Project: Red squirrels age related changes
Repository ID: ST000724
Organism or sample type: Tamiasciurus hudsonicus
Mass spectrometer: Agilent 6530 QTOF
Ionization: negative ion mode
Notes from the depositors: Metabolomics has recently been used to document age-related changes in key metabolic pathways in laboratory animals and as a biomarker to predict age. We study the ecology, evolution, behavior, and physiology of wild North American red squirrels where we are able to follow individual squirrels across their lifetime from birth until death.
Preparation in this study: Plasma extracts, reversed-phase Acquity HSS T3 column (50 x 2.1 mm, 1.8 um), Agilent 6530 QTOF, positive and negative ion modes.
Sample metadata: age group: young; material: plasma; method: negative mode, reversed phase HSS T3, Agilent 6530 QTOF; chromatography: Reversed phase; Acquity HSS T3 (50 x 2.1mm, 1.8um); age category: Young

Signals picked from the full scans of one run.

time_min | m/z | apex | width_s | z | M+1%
0.69 | 303.125 | 1.4e3 | 3 | - | -
0.69 | 463.916 | 1.2e3 | 3 | - | -
0.69 | 552.959 | 1.2e3 | 4 | - | -
0.69 | 349.085 | 1.2e3 | 5 | - | -
0.69 | 386.033 | 1.1e3 | 5 | - | -
0.69 | 353.015 | 1.1e3 | 3 | - | -
0.69 | 371.116 | 1.0e3 | 3 | - | -
0.70 | 283.071 | 2.9e3 | 6 | - | -
0.70 | 288.924 | 2.7e3 | 7 | - | -
0.70 | 285.082 | 2.7e3 | 5 | - | -
0.70 | 127.040 | 2.0e3 | 6 | - | -
0.70 | 119.947 | 1.9e3 | 6 | - | -
0.70 | 182.059 | 1.7e3 | 5 | - | -
0.70 | 205.069 | 1.7e3 | 4 | - | -
0.70 | 84.010 | 1.5e3 | 3 | - | -
0.70 | 187.104 | 1.3e3 | 5 | - | -
0.70 | 69.035 | 1.2e3 | 3 | - | -
0.70 | 521.874 | 1.1e3 | 4 | - | -
0.70 | 982.990 | 2.6e3 | 11 | 1 | 24
0.70 | 193.816 | 2.5e3 | 9 | - | -
0.70 | 384.716 | 1.7e3 | 5 | - | -
0.70 | 220.018 | 1.7e3 | 3 | - | -
0.70 | 375.105 | 1.1e3 | 2 | - | -
0.70 | 241.045 | 1.0e3 | 4 | - | -
0.71 | 140.996 | 5.0e3 | 4 | - | -
0.71 | 146.965 | 4.9e3 | 5 | - | -
0.71 | 116.071 | 4.5e3 | 11 | - | -
0.71 | 116.032 | 3.7e3 | 4 | - | -
0.71 | 286.928 | 2.6e3 | 3 | - | -
0.71 | 340.875 | 2.5e3 | 3 | - | -
0.71 | 162.976 | 2.3e3 | 5 | - | -
0.71 | 142.994 | 2.1e3 | 3 | - | -
0.71 | 57.035 | 1.3e3 | 7 | - | -
0.71 | 122.986 | 1.2e3 | 4 | - | -
0.72 | 115.999 | 6.1e3 | 3 | - | -
0.72 | 146.964 | 4.8e3 | 7 | - | -
0.72 | 314.074 | 3.7e3 | 3 | - | -
0.72 | 202.925 | 3.3e3 | 4 | - | -
0.72 | 284.914 | 3.1e3 | 3 | - | -
0.72 | 204.922 | 2.5e3 | 4 | - | -
